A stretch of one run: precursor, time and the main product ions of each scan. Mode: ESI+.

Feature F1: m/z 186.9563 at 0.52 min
108.066 (7), 115.053 (7), 119.060 (6), 133.072 (4), 142.064 (16), 143.066 (6), 145.076 (22), 152.048 (7), 159.091 (11), 161.072 (6), 168.068 (24), 169.075 (100), 170.079 (17), 171.082 (4)

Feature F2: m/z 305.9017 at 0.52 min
100.076 (20), 110.071 (26), 116.070 (19), 120.083 (35), 133.107 (17), 134.055 (16), 138.069 (14), 142.090 (16), 142.123 (14), 143.120 (19), 148.078 (23), 150.051 (20), 156.075 (15), 156.099 (16), 157.133 (48), 166.082 (23), 176.122 (18), 180.103 (35), 187.145 (36), 201.124 (16), 202.123 (19), 227.093 (15), 232.094 (14), 241.026 (15), 264.160 (26), 268.132 (39), 286.145 (100), 304.150 (25)

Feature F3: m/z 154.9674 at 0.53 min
108.044 (100), 109.048 (8), 110.060 (7), 136.039 (67), 137.040 (5)

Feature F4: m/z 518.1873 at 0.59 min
143.072 (26), 166.049 (92), 173.125 (32), 176.070 (38), 178.049 (34), 181.107 (26), 187.068 (27), 190.049 (34), 202.088 (29), 204.046 (26), 211.054 (26), 212.092 (41), 229.065 (32), 234.075 (42), 240.076 (49), 249.082 (55), 259.052 (42), 279.141 (34), 280.082 (39), 282.096 (42), 283.097 (38), 298.092 (100), 301.084 (34), 319.065 (50), 321.102 (78), 330.109 (34), 377.111 (31), 481.126 (35)

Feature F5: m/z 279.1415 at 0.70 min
91.054 (17), 110.070 (6), 113.106 (6), 119.050 (15), 121.033 (4), 136.075 (100), 137.079 (8), 141.100 (6), 143.074 (5), 148.039 (5), 149.023 (8), 158.089 (4), 172.036 (4), 182.082 (4), 183.112 (4), 186.128 (5), 242.045 (22), 260.054 (4), 262.064 (4)

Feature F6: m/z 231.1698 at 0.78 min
102.093 (10), 110.071 (13), 112.073 (20), 116.068 (25), 123.074 (10), 130.087 (27), 154.064 (15), 157.075 (11), 161.063 (14), 168.078 (32), 170.061 (47), 170.083 (18), 172.071 (14), 175.117 (12), 178.090 (12), 184.074 (32), 186.054 (27), 188.054 (11), 200.069 (56), 212.069 (64), 213.069 (12), 214.050 (32), 214.082 (15), 215.093 (100), 216.059 (13), 216.097 (19), 221.053 (15), 229.115 (11)

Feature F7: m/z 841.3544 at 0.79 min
97.028 (21), 111.044 (4), 113.059 (7), 127.038 (5), 143.070 (100), 144.073 (6), 145.049 (10), 155.071 (6), 173.081 (8), 185.080 (26), 203.091 (65), 204.094 (7), 221.102 (31), 243.122 (4), 279.144 (5)

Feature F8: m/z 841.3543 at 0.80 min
97.028 (17), 113.059 (4), 127.038 (6), 143.070 (100), 144.072 (8), 145.048 (7), 155.069 (4), 173.080 (6), 185.080 (25), 203.090 (58), 204.094 (5), 221.102 (27), 243.122 (4), 279.143 (6)

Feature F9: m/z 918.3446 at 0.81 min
97.027 (4), 143.069 (25), 145.049 (5), 154.048 (6), 185.079 (5), 203.090 (17), 221.101 (7), 232.059 (5), 262.070 (10), 280.079 (12), 298.091 (100), 299.094 (18), 316.101 (19), 460.144 (4), 518.185 (8)

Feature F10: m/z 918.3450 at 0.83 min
97.027 (7), 143.069 (19), 178.048 (5), 185.081 (4), 203.091 (20), 221.102 (9), 262.070 (12), 280.080 (10), 298.092 (100), 299.094 (18), 316.101 (22), 460.142 (6), 518.186 (11)

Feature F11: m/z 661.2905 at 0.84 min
97.028 (31), 103.040 (8), 109.031 (7), 113.058 (18), 114.062 (7), 127.039 (7), 127.075 (9), 129.054 (7), 139.073 (7), 143.070 (100), 144.073 (19), 145.047 (13), 145.075 (7), 155.069 (12), 161.077 (6), 167.069 (14), 173.085 (7), 179.088 (6), 185.079 (37), 203.090 (62), 204.090 (9), 217.116 (6), 221.099 (10), 265.069 (6), 298.102 (7), 345.071 (6), 363.083 (17), 364.090 (7)

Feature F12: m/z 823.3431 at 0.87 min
97.028 (35), 98.031 (10), 103.037 (12), 113.057 (14), 117.055 (10), 127.038 (12), 127.074 (10), 141.057 (14), 143.070 (100), 145.050 (12), 173.078 (12), 178.056 (13), 185.080 (38), 188.069 (28), 203.091 (89), 204.092 (15), 209.102 (11), 213.105 (11), 221.100 (37), 240.131 (11), 286.131 (17), 298.091 (12), 316.104 (21), 325.111 (10), 363.076 (14), 440.145 (12), 613.184 (11), 622.026 (27)

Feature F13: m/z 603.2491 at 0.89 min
97.028 (62), 116.068 (18), 117.053 (17), 127.035 (24), 143.069 (100), 144.072 (16), 145.049 (34), 173.079 (24), 173.125 (15), 175.117 (52), 185.080 (39), 185.160 (17), 187.108 (17), 203.091 (40), 204.094 (15), 215.104 (32), 216.107 (16), 221.098 (62), 222.104 (16), 227.063 (15), 273.117 (26), 294.095 (16), 316.151 (15), 356.129 (15), 363.086 (17), 431.144 (16), 440.154 (25), 486.198 (14)

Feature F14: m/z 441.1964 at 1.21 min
97.027 (45), 98.975 (21), 125.057 (24), 143.069 (57), 148.037 (21), 160.038 (29), 163.042 (18), 165.062 (22), 169.069 (19), 179.072 (19), 180.087 (100), 189.058 (19), 214.050 (20), 229.064 (19), 229.155 (27), 234.075 (23), 240.076 (58), 241.078 (44), 249.078 (41), 253.123 (26), 258.073 (19), 262.070 (24), 295.139 (20), 296.096 (22), 319.070 (19), 330.101 (18), 339.086 (19), 358.086 (21)

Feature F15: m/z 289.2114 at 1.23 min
107.048 (48), 108.046 (27), 110.071 (12), 124.112 (23), 130.085 (52), 134.059 (16), 135.030 (10), 136.039 (42), 137.043 (10), 137.060 (16), 142.122 (84), 148.038 (16), 149.042 (18), 160.133 (16), 169.133 (20), 170.115 (10), 187.145 (50), 205.152 (24), 226.049 (10), 226.102 (10), 229.109 (9), 241.098 (17), 244.098 (10), 269.091 (100), 270.097 (49), 271.201 (23), 287.108 (13), 289.213 (31)

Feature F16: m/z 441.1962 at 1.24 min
97.029 (57), 99.043 (26), 109.027 (33), 116.070 (41), 117.052 (27), 135.065 (24), 136.076 (40), 143.068 (42), 148.065 (32), 154.048 (30), 155.068 (26), 161.079 (33), 166.048 (33), 179.075 (25), 180.087 (100), 183.144 (25), 194.014 (33), 220.058 (30), 229.151 (31), 232.058 (64), 240.071 (45), 249.078 (29), 259.045 (41), 275.072 (24), 300.093 (35), 350.124 (29), 406.113 (25), 424.123 (37)

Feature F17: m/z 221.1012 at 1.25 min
107.036 (10), 113.975 (9), 118.025 (8), 120.081 (26), 124.089 (8), 130.070 (10), 132.081 (14), 132.097 (14), 135.030 (100), 135.067 (17), 136.039 (15), 136.074 (10), 146.057 (10), 148.040 (15), 148.059 (10), 148.111 (9), 150.055 (8), 153.043 (26), 160.073 (20), 164.036 (22), 165.045 (15), 172.042 (8), 173.069 (11), 178.088 (10), 185.124 (8), 186.088 (9), 188.068 (18), 204.098 (15)

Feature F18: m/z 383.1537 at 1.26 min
97.028 (22), 103.056 (20), 110.070 (20), 120.081 (40), 136.039 (21), 141.101 (22), 148.109 (21), 154.050 (19), 155.066 (18), 164.033 (22), 166.083 (28), 173.129 (26), 182.078 (21), 206.078 (21), 218.080 (23), 232.132 (21), 248.163 (19), 262.125 (19), 263.047 (24), 289.056 (44), 291.040 (23), 333.050 (54), 349.096 (19), 351.058 (100), 366.166 (23), 369.071 (66), 369.109 (20), 381.175 (24)

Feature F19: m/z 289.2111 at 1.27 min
107.050 (57), 108.044 (45), 109.050 (7), 110.070 (16), 124.111 (12), 130.064 (12), 130.086 (26), 136.039 (37), 136.074 (8), 142.121 (47), 144.104 (16), 144.136 (8), 152.108 (7), 170.117 (8), 178.135 (13), 187.144 (21), 188.148 (7), 189.120 (9), 205.155 (29), 205.179 (11), 206.158 (7), 241.103 (8), 269.090 (100), 270.094 (63), 271.072 (7), 271.204 (15), 287.102 (21), 289.211 (29)

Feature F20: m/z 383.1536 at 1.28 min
97.027 (17), 120.081 (17), 121.081 (24), 136.037 (17), 136.076 (27), 142.085 (19), 154.049 (16), 172.135 (18), 175.089 (23), 188.069 (18), 201.125 (17), 211.006 (14), 211.061 (15), 241.106 (14), 247.037 (17), 247.114 (18), 263.046 (19), 263.104 (17), 264.090 (17), 289.058 (17), 291.039 (21), 320.099 (15), 333.052 (46), 337.218 (15), 346.054 (17), 351.060 (100), 366.165 (15), 369.068 (49)

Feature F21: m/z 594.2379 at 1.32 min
97.028 (7), 143.069 (10), 166.048 (16), 178.047 (8), 185.081 (5), 202.050 (4), 232.056 (5), 262.070 (9), 280.080 (21), 298.091 (100), 299.095 (17), 300.095 (4), 316.099 (5)

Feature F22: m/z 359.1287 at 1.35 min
136.039 (28), 139.030 (13), 146.022 (22), 148.037 (20), 151.084 (13), 166.052 (14), 178.069 (13), 187.108 (13), 190.046 (15), 190.089 (14), 196.086 (15), 203.080 (31), 207.968 (17), 209.070 (13), 217.041 (14), 226.086 (13), 249.086 (42), 258.124 (16), 260.084 (14), 270.085 (40), 277.060 (52), 305.055 (100), 306.058 (20), 323.065 (92), 327.061 (13), 341.075 (34), 343.128 (22), 345.072 (17)

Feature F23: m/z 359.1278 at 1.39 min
136.036 (19), 139.033 (11), 146.024 (14), 154.049 (11), 164.033 (27), 166.046 (13), 168.052 (12), 175.027 (14), 177.061 (12), 178.074 (30), 187.104 (12), 209.089 (12), 221.070 (15), 240.078 (16), 249.085 (15), 250.090 (13), 261.064 (11), 270.085 (14), 277.060 (41), 302.115 (11), 305.054 (88), 306.060 (17), 323.065 (100), 341.076 (36), 342.079 (11), 343.088 (12), 343.128 (20), 345.068 (15)

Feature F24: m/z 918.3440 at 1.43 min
97.031 (5), 143.070 (47), 144.073 (11), 154.050 (22), 155.068 (8), 160.038 (8), 163.058 (7), 166.049 (8), 173.081 (10), 178.050 (10), 185.081 (8), 196.060 (16), 203.090 (45), 208.060 (8), 220.060 (17), 221.101 (13), 262.071 (7), 262.099 (5), 280.080 (24), 298.092 (91), 299.094 (13), 316.101 (100), 316.161 (7), 317.107 (16), 460.146 (6), 518.184 (11), 536.196 (6), 698.247 (6)

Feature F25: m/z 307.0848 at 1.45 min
95.062 (5), 108.067 (11), 123.055 (12), 124.075 (7), 134.059 (100), 135.063 (11), 149.070 (25), 150.076 (4), 152.070 (64), 153.073 (14), 165.065 (17), 180.100 (4), 182.071 (18), 183.073 (6), 225.078 (6)

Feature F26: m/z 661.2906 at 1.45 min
62.960 (14), 97.029 (27), 108.096 (14), 117.088 (18), 127.039 (42), 127.073 (19), 143.070 (100), 157.082 (14), 157.140 (15), 161.081 (21), 167.070 (17), 185.080 (34), 203.092 (47), 215.094 (14), 243.129 (21), 244.097 (19), 256.120 (16), 286.105 (15), 301.107 (14), 324.234 (14), 329.070 (18), 331.164 (16), 359.072 (13), 400.180 (28), 432.151 (14), 436.090 (13), 514.134 (14), 659.361 (17)

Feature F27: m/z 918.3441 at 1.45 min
97.027 (7), 117.055 (5), 127.036 (13), 143.070 (27), 144.072 (5), 145.047 (9), 154.050 (19), 166.049 (8), 173.078 (8), 178.049 (8), 185.080 (7), 190.052 (6), 196.060 (16), 203.091 (32), 205.069 (5), 208.061 (6), 220.061 (12), 221.060 (6), 221.099 (25), 232.060 (6), 262.071 (10), 280.080 (16), 298.092 (86), 299.095 (16), 300.105 (7), 316.101 (100), 317.105 (15), 536.190 (10)

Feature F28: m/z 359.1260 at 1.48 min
136.040 (15), 146.023 (20), 148.039 (12), 154.049 (11), 164.034 (25), 178.072 (11), 181.094 (11), 182.045 (24), 190.048 (10), 203.081 (12), 222.071 (10), 224.035 (15), 242.133 (11), 249.086 (16), 258.072 (10), 269.091 (12), 270.088 (14), 277.058 (42), 281.057 (10), 305.055 (63), 306.057 (18), 307.056 (10), 323.065 (100), 327.061 (11), 341.077 (42), 342.077 (13), 343.092 (12), 343.132 (16)

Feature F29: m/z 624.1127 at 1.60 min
385.071 (9), 393.968 (4), 403.080 (5), 429.059 (5), 447.070 (5), 477.988 (7), 540.005 (12), 558.015 (4), 622.028 (100)

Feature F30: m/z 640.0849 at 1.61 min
134.059 (12), 178.048 (4), 196.057 (8), 223.998 (4), 249.978 (6), 251.979 (4), 267.990 (11), 269.989 (7), 286.001 (5), 381.037 (7), 382.034 (7), 383.032 (100), 384.036 (20), 401.042 (23), 402.050 (4), 409.016 (7), 425.025 (9), 427.022 (72), 428.024 (16), 429.023 (5), 443.037 (8), 444.026 (12), 445.032 (93), 446.034 (31), 447.031 (9), 463.043 (8)

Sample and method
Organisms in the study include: Homo sapiens, Rattus norvegicus
Acquired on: maXis
Preparation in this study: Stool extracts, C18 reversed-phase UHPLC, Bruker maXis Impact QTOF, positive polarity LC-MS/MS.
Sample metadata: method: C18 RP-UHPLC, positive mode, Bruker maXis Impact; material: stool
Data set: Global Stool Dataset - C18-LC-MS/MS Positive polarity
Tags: Stool
